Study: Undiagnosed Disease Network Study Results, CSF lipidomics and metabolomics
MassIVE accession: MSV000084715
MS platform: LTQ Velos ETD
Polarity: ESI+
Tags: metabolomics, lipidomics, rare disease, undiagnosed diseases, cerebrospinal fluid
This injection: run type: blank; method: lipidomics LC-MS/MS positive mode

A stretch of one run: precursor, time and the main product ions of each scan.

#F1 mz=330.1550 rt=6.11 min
108.016|8
123.106|7
130.043|13
141.145|11
186.140|49
192.231|5
198.926|5
206.929|34
211.100|10
228.276|4
238.088|6
244.950|15
253.185|6
254.131|7
258.249|15
260.171|5
262.145|4
268.283|53
270.217|100
270.955|11
273.071|9
274.224|11
282.236|6
286.230|12
288.853|10
292.265|5
294.146|10
295.239|4
302.186|6
311.319|7
312.232|55
313.112|49
320.675|7

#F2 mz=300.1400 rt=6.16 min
143.070|5
153.004|11
160.198|9
181.789|10
185.159|5
187.202|5
199.096|8
200.143|4
211.122|5
214.881|17
239.181|11
240.181|44
241.118|15
242.134|10
245.169|8
254.016|5
255.244|17
256.838|8
258.237|17
258.937|20
259.796|6
264.059|9
265.319|6
270.873|5
282.164|63
283.213|100
284.341|5

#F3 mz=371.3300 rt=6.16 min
268.264|100

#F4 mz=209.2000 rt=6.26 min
100.133|8
139.103|21
148.978|94
153.155|5
167.028|61
182.114|35
191.062|100

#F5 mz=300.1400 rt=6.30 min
81.065|22
93.104|10
95.100|13
104.979|7
123.080|13
152.178|11
167.061|5
167.947|32
171.210|10
186.807|6
198.199|8
198.948|25
203.937|8
207.008|33
214.895|12
223.176|17
225.106|11
226.188|11
239.027|5
241.210|21
241.912|8
245.055|40
248.191|12
254.065|22
256.064|7
258.852|6
261.922|5
264.292|8
276.947|9
282.253|82
283.293|100

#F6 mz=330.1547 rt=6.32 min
130.121|3
145.164|2
186.054|11
207.098|2
213.060|2
242.219|3
245.060|5
249.130|2
251.139|2
252.001|2
254.944|2
256.026|4
258.238|2
268.312|15
270.207|37
270.899|3
272.085|5
288.698|4
312.291|12
313.256|6
330.156|100

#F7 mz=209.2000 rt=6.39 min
100.125|8
139.067|17
149.050|100
153.142|6
167.045|43
191.024|73

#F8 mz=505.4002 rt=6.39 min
119.990|6
121.029|7
142.948|12
164.920|40
178.146|6
255.999|5
371.163|100
372.167|22
385.178|88
386.183|14
444.368|7
447.147|9
465.078|6
493.035|5

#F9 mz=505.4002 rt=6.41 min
137.109|6
164.964|11
174.180|8
300.168|10
306.829|8
324.401|6
329.258|6
336.171|8
364.437|6
371.244|22
375.186|26
385.256|42
386.228|13
387.352|8
393.275|7
419.200|8
420.375|22
421.062|19
422.986|15
443.088|6
445.096|36
445.995|31
447.192|89
448.069|28
460.944|9
462.062|15
463.036|20
464.247|9
468.120|6
469.448|22
476.234|6
484.715|6
487.165|71
488.276|100
489.197|11
497.441|7

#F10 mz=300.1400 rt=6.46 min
168.049|11
172.924|4
187.997|15
200.169|23
214.913|9
238.266|10
239.947|42
240.986|22
242.075|20
242.970|8
254.257|6
256.968|5
258.098|38
259.109|10
272.022|7
282.247|73
283.077|100
284.086|25

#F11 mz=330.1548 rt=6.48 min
145.114|5
186.078|12
207.144|6
268.270|100
269.269|43
270.238|46
272.058|7
294.794|5
312.252|15
313.124|8

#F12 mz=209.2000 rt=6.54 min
139.108|20
149.032|100
152.191|4
153.064|5
166.896|58
182.172|29
191.099|96

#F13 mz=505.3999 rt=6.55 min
93.113|5
107.037|5
142.948|14
147.997|6
156.949|9
164.921|51
201.178|6
204.924|5
205.107|5
266.194|6
371.163|100
372.168|20
385.179|96
386.184|15
460.184|7
488.566|5

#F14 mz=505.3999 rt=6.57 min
237.285|8
307.305|9
343.012|5
347.228|6
360.135|5
371.171|42
372.270|5
385.180|39
386.203|6
387.021|7
388.304|6
389.233|12
417.302|13
419.095|8
419.993|12
420.921|44
423.980|12
437.282|6
443.101|5
445.080|64
445.830|27
447.150|41
447.830|8
461.021|5
462.538|7
463.144|12
469.182|23
470.254|9
476.316|16
480.185|6
483.196|6
487.335|69
488.339|100
489.194|14
496.320|11
499.872|8

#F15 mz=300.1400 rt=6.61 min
76.104|4
124.981|12
137.081|8
138.146|4
159.093|6
168.122|7
169.960|8
171.154|7
199.093|43
209.934|5
232.100|19
239.928|16
240.794|38
245.009|9
253.102|6
257.197|5
258.783|17
264.251|9
269.879|19
282.114|100
283.208|84

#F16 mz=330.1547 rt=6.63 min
130.030|10
186.004|28
187.147|19
188.095|12
207.153|12
220.223|7
238.207|5
267.009|6
268.232|37
269.193|15
270.173|100
270.998|10
272.094|10
274.261|4
311.276|6
312.230|21
313.214|18

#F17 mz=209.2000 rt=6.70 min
149.007|100
167.063|43
191.173|82

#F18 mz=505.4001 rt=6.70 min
142.948|14
164.921|33
299.738|4
340.736|5
371.163|71
372.164|10
380.727|5
385.179|100
386.181|23
447.144|11
455.737|5

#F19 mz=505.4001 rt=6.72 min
133.161|7
164.937|5
175.072|4
283.166|4
327.321|4
343.225|6
344.165|8
371.173|36
372.209|7
373.250|4
385.130|43
386.198|14
387.339|6
388.931|6
393.047|13
419.182|4
419.915|10
420.966|21
433.017|6
443.158|9
445.147|23
446.026|26
447.119|38
448.205|4
459.448|5
462.214|8
463.068|9
469.147|11
470.397|9
475.103|7
476.191|11
487.232|66
488.305|100
497.119|35

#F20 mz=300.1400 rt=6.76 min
81.000|4
118.120|9
137.014|4
140.915|6
150.949|8
168.164|7
171.038|4
173.988|4
188.111|13
200.052|4
219.000|7
226.197|11
231.236|9
234.178|8
240.102|73
240.982|37
242.178|28
243.002|7
245.147|8
254.146|5
257.023|14
258.023|13
258.953|4
264.291|9
276.842|13
282.173|100
283.257|74

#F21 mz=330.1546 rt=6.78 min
145.115|9
186.099|29
187.129|7
198.174|4
207.205|16
220.159|7
237.272|5
244.817|10
248.120|6
251.049|11
251.961|5
268.274|48
269.320|14
270.200|100
271.035|8
272.169|18
274.261|8
289.116|5
293.966|7
295.231|5
311.739|4

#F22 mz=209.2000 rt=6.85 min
149.046|100
167.000|50
182.150|26
191.039|95

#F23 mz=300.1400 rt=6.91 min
86.023|4
97.002|6
135.924|9
137.179|8
142.021|9
190.039|4
202.223|5
215.062|14
219.181|10
226.217|7
229.175|32
237.062|9
240.166|42
241.028|60
242.137|31
243.190|10
245.103|19
254.200|9
255.005|10
257.170|14
258.250|18
259.073|6
265.132|33
267.930|10
271.295|11
272.310|10
282.189|48
283.092|100
286.095|13

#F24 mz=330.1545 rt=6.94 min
129.047|5
130.137|14
145.158|11
148.101|4
174.985|5
185.064|5
186.128|42
187.062|8
207.071|15
213.238|8
215.914|4
238.226|8
245.759|5
254.147|11
255.266|5
256.298|7
258.155|5
267.310|5
270.233|100
271.027|17
272.114|13
274.119|7
284.133|4
288.043|4
288.978|7
299.804|5
312.273|50
313.186|27

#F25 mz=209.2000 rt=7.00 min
139.125|19
149.023|100
153.184|5
167.022|46
182.186|34
191.009|83

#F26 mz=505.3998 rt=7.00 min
95.085|7
128.955|9
142.948|19
164.920|56
187.981|7
201.218|7
358.855|6
371.163|100
372.166|11
385.178|98
386.185|22
447.149|14

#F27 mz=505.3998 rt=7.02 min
164.871|7
315.058|8
326.104|10
333.210|9
371.177|14
375.068|11
385.148|71
387.128|13
389.098|8
405.156|12
419.992|44
420.997|38
422.918|15
423.932|7
436.071|7
436.836|7
442.164|12
443.167|11
444.983|50
446.029|28
447.116|100
447.865|20
459.869|9
460.982|14
462.047|13
463.059|28
464.379|22
468.990|22
469.877|8
478.876|9
483.761|9
487.097|69
488.231|98
489.078|7
496.601|22
497.354|15

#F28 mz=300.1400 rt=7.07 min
111.084|6
126.119|4
127.075|8
155.095|11
167.960|24
169.080|5
173.225|22
174.154|5
182.063|9
190.071|6
200.163|12
211.091|7
214.909|11
216.092|5
229.760|7
240.217|19
242.001|16
258.112|5
259.161|25
264.259|9
265.095|8
282.182|59
283.195|100
287.987|8

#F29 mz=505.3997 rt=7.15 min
165.041|18
175.201|5
283.221|8
287.348|7
334.962|6
344.004|10
362.797|6
372.162|8
375.179|6
376.388|7
385.196|58
386.182|8
387.209|12
389.015|7
399.903|7
401.087|6
407.285|9
420.008|22
420.885|29
431.267|6
443.147|7
445.179|57
446.177|32
447.174|76
448.038|12
460.848|11
462.336|12
465.141|9
467.076|6
468.156|5
469.239|9
470.318|7
471.971|13
487.231|84
488.293|100
497.123|22

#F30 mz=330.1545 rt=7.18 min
130.170|11
145.117|9
165.111|6
186.137|23
187.127|4
207.265|11
238.298|22
244.986|20
248.175|4
254.190|5
270.183|100
270.856|8
272.185|7
273.057|5
274.287|6
294.853|10
309.023|5
312.290|32
313.192|26
